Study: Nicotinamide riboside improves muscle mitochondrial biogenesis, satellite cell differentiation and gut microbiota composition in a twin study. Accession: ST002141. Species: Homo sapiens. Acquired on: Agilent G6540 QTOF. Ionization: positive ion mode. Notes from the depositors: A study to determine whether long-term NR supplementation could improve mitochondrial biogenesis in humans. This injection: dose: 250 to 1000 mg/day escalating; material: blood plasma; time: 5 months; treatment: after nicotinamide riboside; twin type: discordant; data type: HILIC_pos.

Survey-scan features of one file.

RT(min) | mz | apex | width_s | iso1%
3.05 | 364.145 | 4.2e2 | 10 | -
3.06 | 288.290 | 1.8e3 | 101 | -
3.06 | 239.149 | 7.9e2 | 15 | -
3.06 | 231.171 | 7.1e2 | 6 | -
3.06 | 119.089 | 6.0e2 | 12 | -
3.07 | 336.316 | 1.2e3 | 21 | -
3.07 | 885.544 | 6.3e2 | 7 | -
3.07 | 497.346 | 5.0e2 | 3 | -
3.07 | 601.515 | 4.8e2 | 10 | -
3.08 | 226.179 | 7.6e2 | 7 | -
3.08 | 351.329 | 6.9e2 | 20 | -
3.08 | 325.200 | 4.1e2 | 8 | -
3.08 | 408.328 | 3.9e2 | 8 | -
3.09 | 406.328 | 4.3e2 | 29 | -
3.10 | 227.174 | 1.3e3 | 7 | -
3.10 | 197.129 | 1.2e3 | 9 | -
3.10 | 243.288 | 9.1e2 | 12 | -
3.10 | 603.534 | 8.5e2 | 8 | 46
3.10 | 243.134 | 5.9e2 | 13 | -
3.10 | 672.525 | 4.8e2 | 16 | -
3.10 | 665.460 | 4.1e2 | 11 | -
3.11 | 212.143 | 1.3e3 | 42 | -
3.11 | 391.341 | 8.0e2 | 18 | -
3.11 | 378.331 | 7.2e2 | 7 | -
3.11 | 369.344 | 3.9e2 | 5 | -
3.12 | 125.937 | 1.0e3 | 5 | -
3.12 | 378.324 | 5.5e2 | 10 | -
3.12 | 174.122 | 4.6e2 | 7 | -
3.12 | 675.677 | 4.3e2 | 29 | -
3.14 | 86.908 | 1.9e3 | 5 | -
3.14 | 428.387 | 6.1e2 | 4 | -
3.14 | 234.221 | 5.1e2 | 10 | -
3.14 | 181.133 | 4.9e2 | 13 | -
3.15 | 229.198 | 6.6e2 | 11 | -
3.15 | 541.452 | 5.3e2 | 5 | -
3.15 | 127.935 | 5.1e2 | 4 | -
3.15 | 440.384 | 4.8e2 | 8 | -
3.15 | 283.177 | 4.2e2 | 10 | -
3.16 | 243.207 | 5.9e2 | 7 | -
3.17 | 644.495 | 6.3e2 | 33 | -
3.17 | 262.254 | 4.2e2 | 8 | -
3.17 | 372.273 | 4.0e2 | 5 | -
3.17 | 319.283 | 3.8e2 | 12 | -
3.18 | 158.067 | 7.1e2 | 5 | -
3.18 | 237.233 | 5.9e2 | 12 | -
3.18 | 111.055 | 4.8e2 | 6 | -
3.18 | 300.202 | 4.5e2 | 13 | -
3.18 | 162.125 | 4.4e2 | 9 | -
3.19 | 151.096 | 2.2e3 | 98 | -
3.20 | 60.080 | 7.3e2 | 5 | -
3.20 | 133.075 | 6.1e2 | 5 | -
3.20 | 322.284 | 6.0e2 | 10 | -
3.20 | 577.522 | 5.7e2 | 4 | -
3.20 | 111.091 | 5.3e2 | 7 | -
3.20 | 290.284 | 4.5e2 | 15 | -
3.20 | 356.077 | 4.4e2 | 7 | -
3.20 | 171.148 | 3.9e2 | 6 | -
3.22 | 195.123 | 1.6e3 | 35 | -
3.22 | 227.175 | 1.5e3 | 4 | -
3.22 | 409.375 | 7.2e2 | 3 | -
3.22 | 576.506 | 5.1e2 | 5 | -
3.22 | 665.458 | 4.0e2 | 5 | -
3.23 | 144.102 | 2.4e3 | 6 | -
3.23 | 527.435 | 1.3e3 | 114 | -
3.23 | 223.217 | 5.0e2 | 5 | -
3.23 | 541.446 | 4.9e2 | 2 | -
3.24 | 266.225 | 6.5e2 | 5 | -
3.24 | 364.307 | 5.8e2 | 4 | -
3.24 | 210.162 | 5.8e2 | 7 | -
3.24 | 257.223 | 5.6e2 | 12 | -
3.24 | 157.171 | 5.1e2 | 8 | -
3.24 | 333.301 | 5.0e2 | 9 | -
3.25 | 122.096 | 8.6e2 | 12 | -
3.25 | 375.100 | 5.9e2 | 4 | -
3.26 | 281.091 | 6.8e2 | 5 | -
3.26 | 466.296 | 4.8e2 | 5 | -
3.27 | 230.186 | 1.1e3 | 4 | -
3.27 | 266.152 | 1.1e3 | 4 | -
3.27 | 274.874 | 9.6e2 | 4 | -
3.27 | 422.303 | 9.4e2 | 4 | -
3.27 | 183.006 | 8.3e2 | 4 | -
3.27 | 694.680 | 6.9e2 | 2 | -
3.27 | 610.718 | 6.5e2 | 2 | -
3.27 | 601.468 | 5.7e2 | 4 | -
3.28 | 189.052 | 9.7e2 | 4 | -
3.28 | 701.411 | 8.9e2 | 10 | 62
3.28 | 376.297 | 7.1e2 | 4 | -
3.28 | 959.961 | 5.6e2 | 3 | -
3.28 | 948.559 | 5.2e2 | 3 | -
3.28 | 295.180 | 5.1e2 | 3 | -
3.29 | 132.102 | 2.3e3 | 5 | -
3.29 | 628.691 | 1.9e3 | 7 | -
3.29 | 630.688 | 7.2e2 | 7 | -
3.30 | 1046.498 | 2.4e3 | 7 | -
3.30 | 712.653 | 2.1e3 | 7 | -
3.30 | 156.042 | 1.9e3 | 9 | -
3.30 | 1468.303 | 1.4e3 | 6 | -
3.30 | 1382.344 | 1.2e3 | 6 | 56
3.30 | 1089.481 | 7.2e2 | 6 | -
3.30 | 372.263 | 6.3e2 | 4 | -
